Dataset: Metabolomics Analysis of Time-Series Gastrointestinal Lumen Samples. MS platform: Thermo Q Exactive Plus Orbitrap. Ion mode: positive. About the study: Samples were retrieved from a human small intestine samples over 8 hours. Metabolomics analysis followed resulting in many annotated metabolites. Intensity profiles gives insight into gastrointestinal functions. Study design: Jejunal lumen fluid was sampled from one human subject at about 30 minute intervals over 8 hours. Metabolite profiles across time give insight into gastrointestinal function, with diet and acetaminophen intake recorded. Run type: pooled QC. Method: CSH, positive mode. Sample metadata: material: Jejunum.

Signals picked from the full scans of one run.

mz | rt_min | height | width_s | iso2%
415.2741 | 6.21 | 2.6e5 | 24 | -
488.8744 | 6.21 | 2.1e5 | 15 | -
684.5593 | 6.21 | 1.7e5 | 4 | -
622.5439 | 6.21 | 1.5e5 | 4 | -
627.4987 | 6.21 | 3.3e5 | 4 | -
196.1809 | 6.21 | 1.8e5 | 18 | -
196.1621 | 6.22 | 1.4e5 | 8 | -
346.8823 | 6.22 | 1.4e5 | 12 | -
218.9207 | 6.23 | 1.9e5 | 13 | -
122.0969 | 6.24 | 1.5e5 | 2 | -
320.2574 | 6.25 | 3.6e5 | 25 | -
436.3290 | 6.25 | 1.9e5 | 5 | -
430.2453 | 6.25 | 2.4e5 | 14 | -
804.5502 | 6.25 | 1.9e5 | 13 | -
213.2281 | 6.25 | 1.6e5 | 4 | -
180.1602 | 6.25 | 1.5e5 | 4 | -
568.5689 | 6.26 | 5.3e5 | 6 | -
579.4414 | 6.26 | 3.0e5 | 4 | -
816.6600 | 6.26 | 2.1e5 | 6 | -
214.9581 | 6.26 | 1.6e5 | 6 | -
550.6309 | 6.27 | 8.2e5 | 4 | 13
540.8918 | 6.27 | 3.2e5 | 15 | -
420.8866 | 6.27 | 3.2e5 | 15 | -
811.6062 | 6.27 | 2.0e5 | 2 | -
810.6021 | 6.27 | 1.9e5 | 6 | -
953.7460 | 6.27 | 1.5e5 | 4 | -
838.6419 | 6.28 | 2.9e5 | 8 | -
558.5118 | 6.28 | 2.0e5 | 4 | -
466.8871 | 6.28 | 1.8e5 | 15 | -
214.1454 | 6.28 | 6.0e5 | 6 | -
200.1928 | 6.28 | 1.8e5 | 19 | -
352.8991 | 6.30 | 3.1e5 | 14 | -
803.5469 | 6.30 | 3.1e5 | 15 | -
534.8748 | 6.30 | 1.8e5 | 14 | -
598.8506 | 6.30 | 1.6e5 | 13 | -
214.0314 | 6.31 | 7.3e5 | 14 | -
979.7616 | 6.32 | 1.8e5 | 5 | -
584.5274 | 6.35 | 8.2e5 | 5 | -
612.5588 | 6.35 | 4.5e5 | 5 | -
549.4901 | 6.35 | 2.1e5 | 3 | -
980.7658 | 6.35 | 1.5e5 | 3 | -
668.6214 | 6.35 | 1.5e5 | 4 | -
214.1014 | 6.35 | 1.1e6 | 19 | -
605.4569 | 6.35 | 6.1e5 | 5 | 9
814.6357 | 6.35 | 2.4e5 | 4 | -
1155.9754 | 6.35 | 2.1e5 | 2 | -
968.4844 | 6.36 | 2.0e5 | 6 | -
213.2288 | 6.37 | 1.7e5 | 2 | -
890.4671 | 6.38 | 1.6e5 | 4 | -
684.2058 | 6.38 | 1.1e6 | 4 | 40
435.3235 | 6.38 | 8.4e5 | 10 | -
832.5088 | 6.38 | 7.0e5 | 5 | 8
900.4969 | 6.38 | 4.4e5 | 5 | -
125.1078 | 6.38 | 4.3e5 | 28 | -
449.3393 | 6.38 | 3.8e5 | 11 | -
592.5291 | 6.38 | 3.6e5 | 9 | -
564.5011 | 6.38 | 3.4e5 | 6 | -
688.5910 | 6.38 | 3.2e5 | 4 | -
336.2522 | 6.38 | 3.0e5 | 20 | -
569.4562 | 6.38 | 2.9e5 | 6 | -
579.5371 | 6.38 | 2.7e5 | 4 | -
822.4798 | 6.38 | 2.0e5 | 5 | -
334.2366 | 6.38 | 1.5e5 | 9 | -
660.5595 | 6.39 | 6.5e5 | 5 | -
588.5350 | 6.39 | 3.8e5 | 5 | -
681.4879 | 6.39 | 3.5e5 | 4 | -
416.3751 | 6.39 | 1.6e5 | 12 | -
566.5527 | 6.41 | 3.3e5 | 4 | -
828.6960 | 6.41 | 2.1e5 | 4 | -
214.0646 | 6.41 | 1.7e5 | 7 | -
694.6373 | 6.42 | 3.1e5 | 9 | -
1005.7777 | 6.42 | 2.6e5 | 7 | 35
680.6216 | 6.42 | 2.5e5 | 9 | -
1208.0077 | 6.42 | 2.1e5 | 3 | 23
648.5587 | 6.42 | 2.1e5 | 4 | -
683.4865 | 6.42 | 2.0e5 | 7 | -
640.5817 | 6.42 | 1.9e5 | 3 | -
339.2907 | 6.42 | 1.7e5 | 5 | -
576.5088 | 6.42 | 1.6e5 | 7 | -
608.5638 | 6.43 | 1.6e5 | 4 | -
908.6530 | 6.43 | 1.5e5 | 5 | -
383.3647 | 6.43 | 1.5e5 | 8 | -
631.5435 | 6.43 | 1.5e5 | 5 | -
675.6139 | 6.44 | 1.5e5 | 3 | -
139.1235 | 6.46 | 7.7e5 | 11 | -
660.5954 | 6.46 | 3.2e5 | 6 | -
214.1096 | 6.46 | 3.0e5 | 28 | -
398.8992 | 6.46 | 1.5e5 | 4 | -
674.6113 | 6.47 | 2.1e5 | 6 | -
214.0747 | 6.48 | 4.4e5 | 6 | -
611.4464 | 6.48 | 1.7e5 | 5 | -
534.8746 | 6.48 | 1.5e5 | 6 | -
575.5054 | 6.48 | 3.9e5 | 7 | -
214.0680 | 6.48 | 2.0e5 | 11 | -
488.8744 | 6.49 | 2.2e5 | 7 | -
620.5562 | 6.49 | 2.0e5 | 5 | -
466.8871 | 6.50 | 1.7e5 | 7 | -
773.6567 | 6.50 | 1.6e5 | 4 | -
424.8985 | 6.51 | 2.0e5 | 7 | -
214.0290 | 6.52 | 2.7e5 | 3 | -
696.6522 | 6.52 | 1.9e5 | 5 | -
1032.7976 | 6.52 | 2.7e5 | 7 | -
131.1629 | 6.53 | 7.9e5 | 91 | -
450.3596 | 6.53 | 2.3e5 | 4 | -
214.1164 | 6.53 | 1.4e5 | 3 | -
350.2556 | 6.54 | 2.0e5 | 22 | -
315.2114 | 6.54 | 1.8e5 | 3 | -
981.4532 | 6.54 | 1.7e5 | 4 | -
337.2748 | 6.55 | 7.2e5 | 5 | -
339.2906 | 6.55 | 6.8e5 | 5 | -
159.1367 | 6.55 | 4.0e5 | 5 | -
650.5748 | 6.55 | 3.8e5 | 4 | -
777.4901 | 6.55 | 3.7e5 | 4 | -
160.3755 | 6.55 | 3.5e5 | 5 | -
699.4728 | 6.55 | 3.5e5 | 5 | 40
678.6076 | 6.55 | 3.0e5 | 4 | -
677.5856 | 6.55 | 2.7e5 | 4 | -
159.1409 | 6.55 | 2.6e5 | 5 | -
341.3180 | 6.55 | 2.6e5 | 4 | -
160.3798 | 6.55 | 2.2e5 | 5 | -
304.1765 | 6.55 | 2.1e5 | 3 | -
159.3877 | 6.55 | 1.8e5 | 4 | -
160.6265 | 6.55 | 1.5e5 | 5 | -
709.5011 | 6.55 | 1.1e6 | 5 | 15
663.5699 | 6.55 | 9.7e5 | 5 | -
692.6217 | 6.55 | 9.4e5 | 5 | -
619.5311 | 6.55 | 9.0e5 | 4 | 8
913.4653 | 6.55 | 2.3e5 | 5 | -
166.1446 | 6.55 | 1.8e5 | 4 | -
422.3278 | 6.55 | 1.7e5 | 4 | -
139.1235 | 6.56 | 7.6e5 | 5 | -
845.4776 | 6.56 | 2.9e5 | 5 | -
236.1686 | 6.56 | 2.0e5 | 9 | -
198.1963 | 6.56 | 1.6e5 | 7 | -
1031.7935 | 6.57 | 3.2e5 | 7 | -
135.1021 | 6.58 | 5.3e5 | 217 | -
214.0678 | 6.58 | 1.7e5 | 11 | -
214.1198 | 6.58 | 1.5e5 | 5 | -
436.3291 | 6.61 | 2.1e5 | 4 | -
214.1129 | 6.61 | 1.8e5 | 5 | -
196.1809 | 6.62 | 1.8e5 | 4 | -
198.1966 | 6.62 | 1.6e5 | 4 | -
852.6575 | 6.62 | 1.6e5 | 3 | -
577.4831 | 6.63 | 1.9e5 | 3 | -
218.0853 | 6.63 | 1.6e5 | 10 | -
415.2741 | 6.64 | 2.8e5 | 25 | -
818.6752 | 6.64 | 2.0e5 | 4 | -
840.6573 | 6.64 | 3.6e5 | 4 | -
466.8870 | 6.64 | 2.1e5 | 25 | -
866.6727 | 6.64 | 1.7e5 | 4 | -
565.5692 | 6.65 | 1.2e6 | 4 | -
610.6271 | 6.65 | 5.7e5 | 4 | -
666.6903 | 6.65 | 5.0e5 | 5 | -
587.5513 | 6.65 | 4.8e5 | 4 | -
652.6745 | 6.65 | 4.6e5 | 5 | -
592.5324 | 6.65 | 3.0e5 | 5 | -
534.8746 | 6.65 | 2.2e5 | 22 | -
252.0467 | 6.65 | 1.8e5 | 13 | -
196.1597 | 6.65 | 1.5e5 | 8 | -
424.8984 | 6.66 | 2.2e5 | 27 | -
214.1484 | 6.67 | 7.0e5 | 7 | -
576.5375 | 6.67 | 2.0e5 | 4 | -
553.4615 | 6.67 | 1.5e5 | 4 | -
214.1026 | 6.67 | 1.0e6 | 26 | -
548.5062 | 6.67 | 1.7e5 | 4 | -
213.2287 | 6.67 | 1.4e5 | 5 | -
603.4984 | 6.68 | 5.0e5 | 5 | -
569.4355 | 6.68 | 1.7e5 | 4 | -
196.1808 | 6.68 | 1.6e5 | 8 | -
198.1814 | 6.69 | 3.3e5 | 3 | -
598.4913 | 6.69 | 2.0e5 | 9 | -
297.2914 | 6.69 | 1.8e5 | 20 | -
220.9352 | 6.71 | 2.7e5 | 29 | -
362.9277 | 6.71 | 7.2e5 | 38 | -
420.8866 | 6.71 | 4.2e5 | 27 | -
216.9235 | 6.72 | 5.6e5 | 29 | -
597.4879 | 6.72 | 4.9e5 | 9 | -
667.5301 | 6.72 | 3.6e5 | 5 | -
620.5645 | 6.72 | 3.1e5 | 10 | -
218.9207 | 6.72 | 2.1e5 | 27 | -
334.2366 | 6.72 | 1.7e5 | 11 | -
398.8991 | 6.72 | 1.6e5 | 26 | -
173.0792 | 6.72 | 1.6e5 | 16 | -
662.6105 | 6.72 | 1.6e5 | 9 | -
293.2488 | 6.73 | 4.7e5 | 5 | -
662.5748 | 6.73 | 1.6e5 | 5 | -
196.1600 | 6.74 | 1.5e5 | 10 | -
196.1823 | 6.74 | 1.4e5 | 2 | -
131.1629 | 6.74 | 8.2e5 | 9 | -
258.1508 | 6.74 | 1.9e5 | 16 | -
717.3896 | 6.74 | 1.8e5 | 4 | -
237.0772 | 6.74 | 1.5e5 | 6 | -
239.2256 | 6.75 | 1.9e5 | 18 | -
652.5907 | 6.75 | 1.9e5 | 5 | -
624.5590 | 6.76 | 5.3e5 | 5 | -
724.4914 | 6.76 | 3.3e5 | 3 | -
679.4334 | 6.76 | 2.8e5 | 4 | -
214.0673 | 6.76 | 1.7e5 | 2 | -
645.4883 | 6.77 | 4.2e5 | 6 | -
336.2521 | 6.77 | 2.4e5 | 16 | -
429.2418 | 6.77 | 8.9e5 | 16 | -
225.2101 | 6.77 | 3.0e5 | 19 | -
196.1622 | 6.78 | 1.6e5 | 8 | -
824.6612 | 6.79 | 1.6e5 | 3 | -
320.2574 | 6.80 | 4.4e5 | 17 | -
803.5470 | 6.80 | 4.0e5 | 15 | -
217.1055 | 6.80 | 2.5e5 | 17 | -
789.6189 | 6.81 | 8.3e5 | 4 | 19
214.1448 | 6.81 | 5.3e5 | 9 | -
813.6896 | 6.81 | 2.8e5 | 6 | -
812.6949 | 6.81 | 1.7e5 | 4 | -
430.2452 | 6.82 | 2.7e5 | 16 | -
214.1511 | 6.83 | 4.1e5 | 3 | -
805.5927 | 6.83 | 3.2e5 | 4 | -
636.5587 | 6.83 | 1.8e5 | 6 | -
288.9232 | 6.85 | 6.3e5 | 29 | -
787.6720 | 6.85 | 4.5e5 | 5 | -
540.8916 | 6.85 | 4.1e5 | 29 | -
498.9031 | 6.85 | 1.8e5 | 20 | -
294.9401 | 6.86 | 3.0e5 | 30 | -
472.9039 | 6.87 | 4.3e5 | 28 | -
352.8991 | 6.87 | 3.9e5 | 26 | -
356.9107 | 6.87 | 3.2e5 | 28 | -
488.8744 | 6.87 | 3.1e5 | 27 | -
153.1392 | 6.87 | 2.1e5 | 51 | -
196.1809 | 6.87 | 1.8e5 | 8 | -
430.9154 | 6.87 | 7.6e5 | 38 | -
158.9647 | 6.87 | 3.3e5 | 42 | -
410.8578 | 6.87 | 1.6e5 | 12 | -
492.4410 | 6.87 | 1.6e5 | 4 | -
606.5753 | 6.87 | 1.5e5 | 4 | -
589.5332 | 6.88 | 3.6e5 | 5 | -
318.2417 | 6.88 | 2.8e5 | 28 | -
144.1316 | 6.88 | 2.4e5 | 5 | -
848.6625 | 6.88 | 2.0e5 | 3 | -
708.5136 | 6.88 | 1.8e5 | 2 | -
764.5764 | 6.88 | 1.7e5 | 6 | -
137.1272 | 6.89 | 4.4e5 | 4 | -
1084.9381 | 6.89 | 2.9e5 | 5 | -
590.5542 | 6.89 | 2.8e5 | 5 | -
137.3747 | 6.89 | 2.4e5 | 5 | -
137.3779 | 6.89 | 1.8e5 | 5 | -
591.5570 | 6.89 | 1.7e5 | 4 | -
219.1762 | 6.89 | 1.7e5 | 3 | -
575.5171 | 6.90 | 9.2e5 | 6 | -
822.6467 | 6.90 | 7.1e5 | 5 | -
137.1238 | 6.90 | 6.9e5 | 4 | -
562.5219 | 6.90 | 5.2e5 | 5 | -
800.6647 | 6.90 | 5.0e5 | 5 | -
149.0603 | 6.90 | 3.8e5 | 5 | -
163.1126 | 6.90 | 2.0e5 | 5 | -
676.8666 | 6.90 | 1.8e5 | 3 | -
205.1233 | 6.90 | 1.8e5 | 4 | -
766.5451 | 6.90 | 1.5e5 | 4 | -
214.0308 | 6.91 | 6.7e5 | 5 | -
943.7409 | 6.91 | 4.5e5 | 7 | -
297.2914 | 6.91 | 1.9e5 | 2 | -
530.8627 | 6.91 | 1.9e5 | 3 | -
782.6544 | 6.91 | 1.4e5 | 5 | -
1083.9351 | 6.92 | 3.2e5 | 5 | -
572.4382 | 6.92 | 2.3e5 | 5 | -
214.0670 | 6.92 | 2.2e5 | 16 | -
196.1599 | 6.92 | 1.6e5 | 4 | -
823.6500 | 6.93 | 2.9e5 | 6 | -
214.1164 | 6.93 | 1.6e5 | 10 | -
844.6913 | 6.93 | 4.7e5 | 5 | -
866.6731 | 6.93 | 3.9e5 | 5 | -
278.8944 | 6.93 | 1.7e5 | 8 | -
1121.9704 | 6.94 | 2.0e5 | 2 | -
214.0331 | 6.95 | 7.8e5 | 10 | -
430.2452 | 6.95 | 1.6e5 | 4 | -
598.8505 | 6.96 | 2.1e5 | 22 | -
659.4859 | 6.96 | 1.4e5 | 3 | -
586.5428 | 6.96 | 5.9e5 | 5 | -
607.4725 | 6.96 | 3.7e5 | 4 | -
214.1130 | 6.96 | 1.8e5 | 8 | -
981.7782 | 6.96 | 1.8e5 | 3 | -
608.8792 | 6.97 | 3.3e5 | 29 | -
854.6723 | 6.97 | 1.7e5 | 4 | -
416.3750 | 6.98 | 1.5e5 | 7 | -
803.5466 | 6.99 | 1.7e5 | 5 | -
214.1462 | 6.99 | 7.0e5 | 3 | -
638.5203 | 6.99 | 4.0e5 | 4 | 14
1186.0247 | 6.99 | 2.2e5 | 3 | -
210.0591 | 6.99 | 1.6e5 | 4 | -
131.1628 | 7.00 | 7.7e5 | 4 | -
645.6214 | 7.01 | 8.7e5 | 4 | -
758.2251 | 7.01 | 8.1e5 | 4 | 56
1217.0707 | 7.01 | 5.2e5 | 3 | 32
1007.7930 | 7.01 | 5.0e5 | 4 | 12
225.1969 | 7.01 | 1.9e5 | 6 | -
889.4651 | 7.01 | 1.7e5 | 3 | -
422.3284 | 7.01 | 1.6e5 | 5 | -
764.5766 | 7.01 | 1.5e5 | 12 | -
685.5016 | 7.02 | 7.5e5 | 4 | -
196.1665 | 7.02 | 4.8e5 | 4 | -
449.3392 | 7.02 | 3.1e5 | 7 | -
582.5524 | 7.02 | 2.7e5 | 4 | -
675.4730 | 7.02 | 2.7e5 | 3 | -
701.6843 | 7.02 | 2.5e5 | 4 | -
687.6688 | 7.02 | 2.5e5 | 3 | -
753.4899 | 7.02 | 2.4e5 | 3 | -
154.3756 | 7.02 | 2.2e5 | 4 | -
821.4775 | 7.02 | 1.7e5 | 3 | -
332.3223 | 7.02 | 1.4e5 | 1 | -
139.1235 | 7.03 | 9.0e5 | 27 | -
313.2749 | 7.03 | 5.7e5 | 5 | -
214.1506 | 7.03 | 4.8e5 | 5 | -
690.5329 | 7.03 | 1.5e5 | 3 | -
596.6000 | 7.03 | 4.0e5 | 4 | -
683.5250 | 7.03 | 3.8e5 | 4 | -
595.5313 | 7.03 | 2.5e5 | 4 | -
196.1809 | 7.04 | 1.7e5 | 6 | -
1243.0842 | 7.04 | 1.5e5 | 3 | -
341.3177 | 7.05 | 2.9e5 | 19 | -
594.5481 | 7.05 | 2.3e5 | 4 | -
678.5696 | 7.06 | 8.5e5 | 5 | -
706.6011 | 7.06 | 5.5e5 | 4 | -
343.3333 | 7.06 | 4.1e5 | 18 | -
622.5787 | 7.06 | 2.4e5 | 5 | -
359.3283 | 7.06 | 1.9e5 | 4 | -
705.5003 | 7.07 | 2.0e5 | 6 | -
848.4969 | 7.07 | 2.0e5 | 5 | -
298.2752 | 7.08 | 2.3e5 | 4 | -
294.2440 | 7.08 | 2.2e5 | 3 | -
161.1303 | 7.08 | 2.1e5 | 5 | -
166.8994 | 7.08 | 2.0e5 | 4 | -
916.4841 | 7.08 | 1.8e5 | 6 | -
159.6448 | 7.08 | 8.4e5 | 4 | -
701.4891 | 7.08 | 5.9e5 | 6 | 26
159.8913 | 7.08 | 5.8e5 | 4 | -
166.6483 | 7.08 | 4.5e5 | 5 | -
160.8793 | 7.08 | 4.1e5 | 7 | -
198.1776 | 7.08 | 3.7e5 | 71 | -
140.4495 | 7.08 | 2.2e5 | 3 | -
140.5611 | 7.08 | 2.1e5 | 4 | -
983.4692 | 7.08 | 1.8e5 | 6 | -
652.5906 | 7.09 | 7.5e5 | 5 | -
680.6239 | 7.09 | 6.3e5 | 5 | -
679.6015 | 7.09 | 3.4e5 | 5 | -
159.8956 | 7.09 | 3.4e5 | 4 | -
780.5086 | 7.09 | 3.1e5 | 5 | -
638.8665 | 7.09 | 3.1e5 | 4 | -
160.8836 | 7.09 | 2.9e5 | 7 | -
166.6527 | 7.09 | 2.3e5 | 4 | -
638.2690 | 7.09 | 2.1e5 | 4 | -
265.2537 | 7.09 | 1.9e5 | 6 | -
283.2644 | 7.10 | 4.8e5 | 4 | -
214.0365 | 7.10 | 4.5e5 | 4 | -
594.5838 | 7.10 | 4.2e5 | 4 | -
236.1685 | 7.10 | 4.2e5 | 7 | -
297.2632 | 7.10 | 2.0e5 | 8 | -
784.6694 | 7.10 | 1.9e5 | 5 | -
565.5887 | 7.11 | 1.1e6 | 4 | -
915.4804 | 7.11 | 3.4e5 | 6 | -
304.1796 | 7.11 | 3.1e5 | 4 | -
779.5051 | 7.11 | 5.7e5 | 6 | -
593.6197 | 7.11 | 5.1e5 | 5 | -
847.4934 | 7.11 | 4.5e5 | 5 | -
167.1548 | 7.11 | 2.1e5 | 2 | -
773.4873 | 7.11 | 2.0e5 | 5 | -
728.5035 | 7.11 | 1.9e5 | 5 | -
564.5818 | 7.11 | 1.9e5 | 4 | -
592.5286 | 7.11 | 1.7e5 | 4 | -
837.4646 | 7.11 | 1.7e5 | 6 | -
1033.8087 | 7.12 | 3.3e5 | 11 | -
570.5444 | 7.12 | 3.0e5 | 4 | -
350.2553 | 7.13 | 3.1e5 | 6 | -
196.1807 | 7.13 | 1.9e5 | 3 | -
385.3806 | 7.13 | 1.8e5 | 10 | -
259.1485 | 7.14 | 6.0e5 | 243 | -
214.1504 | 7.14 | 5.2e5 | 2 | -
438.3501 | 7.14 | 4.8e5 | 20 | -
1034.8117 | 7.14 | 2.1e5 | 4 | -
397.3804 | 7.14 | 1.8e5 | 8 | -
616.5666 | 7.14 | 1.6e5 | 3 | -
139.1235 | 7.16 | 7.8e5 | 12 | -
130.1617 | 7.16 | 1.7e5 | 8 | -
436.3292 | 7.17 | 2.7e5 | 4 | -
383.3648 | 7.17 | 2.0e5 | 14 | -
196.1807 | 7.17 | 1.9e5 | 6 | -
214.0676 | 7.17 | 1.9e5 | 4 | -
664.5910 | 7.17 | 1.8e5 | 4 | -
534.4537 | 7.17 | 1.5e5 | 4 | -
463.4501 | 7.18 | 8.4e5 | 4 | -
801.6876 | 7.18 | 2.1e5 | 5 | -
646.6160 | 7.18 | 1.6e5 | 4 | -
950.8053 | 7.18 | 1.5e5 | 3 | -
750.5611 | 7.18 | 1.5e5 | 4 | -
214.1444 | 7.20 | 4.6e5 | 6 | -
668.5981 | 7.20 | 1.7e5 | 3 | -
605.5142 | 7.20 | 1.6e5 | 2 | -
422.3280 | 7.20 | 1.6e5 | 7 | -
599.5036 | 7.20 | 8.8e5 | 5 | -
622.5802 | 7.20 | 6.3e5 | 5 | -
669.5462 | 7.20 | 5.0e5 | 4 | -
594.5481 | 7.20 | 4.8e5 | 5 | 29
927.7301 | 7.20 | 3.8e5 | 5 | 24
664.6265 | 7.20 | 3.6e5 | 5 | -
922.7740 | 7.20 | 2.3e5 | 5 | -
